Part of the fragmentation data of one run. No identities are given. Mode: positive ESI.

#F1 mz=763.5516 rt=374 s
m=761.5770 i=100.0, m=184.0727 i=30.4, m=185.0758 i=14.4, m=760.5726 i=11.2, m=186.0766 i=10.6

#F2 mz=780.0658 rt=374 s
m=763.5793 i=100.0, m=761.5760 i=81.0, m=184.0722 i=18.6, m=762.5774 i=17.1, m=760.5685 i=9.6, m=186.0761 i=7.7, m=185.0747 i=7.4

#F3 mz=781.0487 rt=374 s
m=763.5827 i=100.0, m=761.5739 i=85.0, m=597.4860 i=40.5, m=721.4761 i=39.1, m=184.0722 i=33.8, m=762.5817 i=18.9, m=759.5771 i=18.3, m=575.5016 i=16.5, m=760.5757 i=14.3, m=758.5691 i=13.0, m=146.9809 i=9.7, m=778.0844 i=7.6, m=367.1887 i=4.1

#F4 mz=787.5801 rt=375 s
m=184.0728 i=100.0, m=782.5665 i=75.1, m=787.5911 i=42.6

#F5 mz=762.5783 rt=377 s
m=762.5789 i=100.0, m=184.0731 i=13.8, m=185.0759 i=6.9, m=186.0776 i=6.7, m=575.5002 i=3.6, m=716.5153 i=1.7, m=187.0803 i=1.6, m=758.5651 i=0.9, m=760.1737 i=0.8

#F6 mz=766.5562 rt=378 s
m=625.5102 i=100.0, m=722.5099 i=60.8, m=359.2570 i=20.6, m=364.2598 i=13.1, m=624.5048 i=12.9, m=623.5006 i=10.5, m=581.4869 i=7.5

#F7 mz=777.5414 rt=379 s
m=625.5100 i=100.0, m=766.5275 i=73.5, m=722.5079 i=19.9, m=624.5056 i=11.5, m=623.4964 i=6.4

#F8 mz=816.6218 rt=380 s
m=811.5924 i=100.0, m=758.5665 i=88.3, m=184.0724 i=28.3, m=810.5864 i=6.3

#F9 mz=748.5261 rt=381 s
m=748.5341 i=100.0, m=746.5679 i=28.3, m=361.2745 i=21.3, m=184.0739 i=19.5, m=388.2616 i=13.1, m=607.5065 i=12.7, m=359.2581 i=9.9, m=390.2773 i=6.2, m=185.0768 i=2.2, m=484.2808 i=2.1, m=730.5164 i=1.5

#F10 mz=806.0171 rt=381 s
m=786.5903 i=100.0, m=184.0740 i=90.9, m=185.0765 i=27.6, m=186.0785 i=10.1

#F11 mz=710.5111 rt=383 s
m=599.5004 i=100.0, m=710.5057 i=72.5, m=692.5519 i=45.5, m=361.2726 i=14.6, m=184.0715 i=14.3, m=313.2733 i=11.7, m=577.5200 i=11.3, m=350.2440 i=9.4, m=569.4846 i=6.0

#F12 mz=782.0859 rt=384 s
m=760.5738 i=100.0, m=184.0726 i=45.1, m=185.0757 i=9.9, m=759.5679 i=4.8

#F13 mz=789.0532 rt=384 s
m=782.5681 i=100.0, m=760.5732 i=87.6, m=184.0724 i=86.1, m=781.5682 i=34.1, m=185.0756 i=33.4, m=186.0764 i=29.0, m=647.4967 i=10.6, m=187.0800 i=7.6

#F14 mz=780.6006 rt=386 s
m=774.5844 i=100.0, m=639.5223 i=28.6, m=184.0738 i=27.1, m=387.2909 i=20.8, m=575.5013 i=10.7, m=633.5249 i=8.0, m=388.2624 i=6.6, m=721.4753 i=5.0, m=625.5191 i=4.9, m=597.4796 i=4.9, m=638.5239 i=4.2

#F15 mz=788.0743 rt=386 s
m=780.5516 i=100.0, m=184.0738 i=93.1, m=774.5847 i=44.6, m=185.0770 i=33.0, m=639.5220 i=30.3, m=186.0782 i=21.0, m=721.4777 i=6.6, m=625.5177 i=5.4, m=597.4813 i=5.1, m=638.5193 i=5.0, m=785.0993 i=4.3

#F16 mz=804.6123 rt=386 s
m=787.5931 i=100.0, m=184.0739 i=16.7, m=746.5647 i=11.5, m=780.5491 i=6.5, m=185.0779 i=4.5, m=649.5168 i=4.2

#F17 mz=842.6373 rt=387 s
m=784.5828 i=100.0, m=834.5986 i=25.5, m=184.0741 i=22.8, m=842.6343 i=18.2

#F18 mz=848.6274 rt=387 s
m=784.5835 i=100.0, m=790.5723 i=74.2, m=184.0737 i=20.3, m=848.6152 i=15.3, m=842.6340 i=9.7

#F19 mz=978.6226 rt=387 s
m=784.5835 i=100.0, m=790.5722 i=36.5, m=978.6122 i=23.9, m=184.0738 i=13.4, m=848.6155 i=5.9

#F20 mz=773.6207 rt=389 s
m=184.0730 i=100.0, m=185.0755 i=13.1, m=771.1451 i=4.4

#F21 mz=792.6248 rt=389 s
m=651.5314 i=100.0, m=184.0730 i=18.3, m=773.5875 i=4.9

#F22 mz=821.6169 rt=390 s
m=816.5880 i=100.0, m=184.0726 i=44.8, m=675.5320 i=9.2

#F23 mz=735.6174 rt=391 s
m=184.0730 i=100.0, m=185.0757 i=16.8, m=733.2474 i=4.2

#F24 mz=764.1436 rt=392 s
m=754.5670 i=100.0, m=753.5845 i=61.4, m=613.5173 i=59.8, m=385.2711 i=36.0, m=694.5112 i=19.7, m=695.5197 i=16.9, m=570.5211 i=13.4, m=364.2595 i=9.7, m=571.5210 i=9.1, m=599.5024 i=8.7, m=327.2896 i=6.4

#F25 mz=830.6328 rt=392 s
m=810.5982 i=100.0, m=184.0726 i=49.0, m=772.5821 i=28.8, m=830.6310 i=5.3

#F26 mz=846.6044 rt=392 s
m=810.5951 i=100.0, m=772.5804 i=83.4, m=184.0721 i=28.4, m=846.6011 i=15.9, m=830.5704 i=11.0, m=830.6311 i=8.5, m=786.4688 i=5.8

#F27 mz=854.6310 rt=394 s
m=795.5948 i=100.0, m=796.5822 i=41.7, m=184.0723 i=14.2, m=854.6338 i=8.2, m=794.5917 i=4.8

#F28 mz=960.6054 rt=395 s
m=796.5808 i=100.0, m=766.5665 i=92.5, m=795.5958 i=54.9, m=854.6304 i=20.3, m=184.0717 i=18.9, m=960.6010 i=18.3

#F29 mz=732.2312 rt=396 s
m=184.0724 i=100.0, m=724.5244 i=39.7, m=361.2719 i=15.8, m=364.2602 i=8.1, m=185.0754 i=6.4, m=583.5029 i=5.6

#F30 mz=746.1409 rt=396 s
m=732.6021 i=100.0, m=731.6017 i=72.9, m=184.0723 i=56.4, m=185.0747 i=4.7

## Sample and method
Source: Rattus norvegicus
Preparation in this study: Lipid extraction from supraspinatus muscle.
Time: 60 days after surgery
Material: supraspinatus muscle
Health: rotator cuff tear
Setting: right shoulder
Dataset: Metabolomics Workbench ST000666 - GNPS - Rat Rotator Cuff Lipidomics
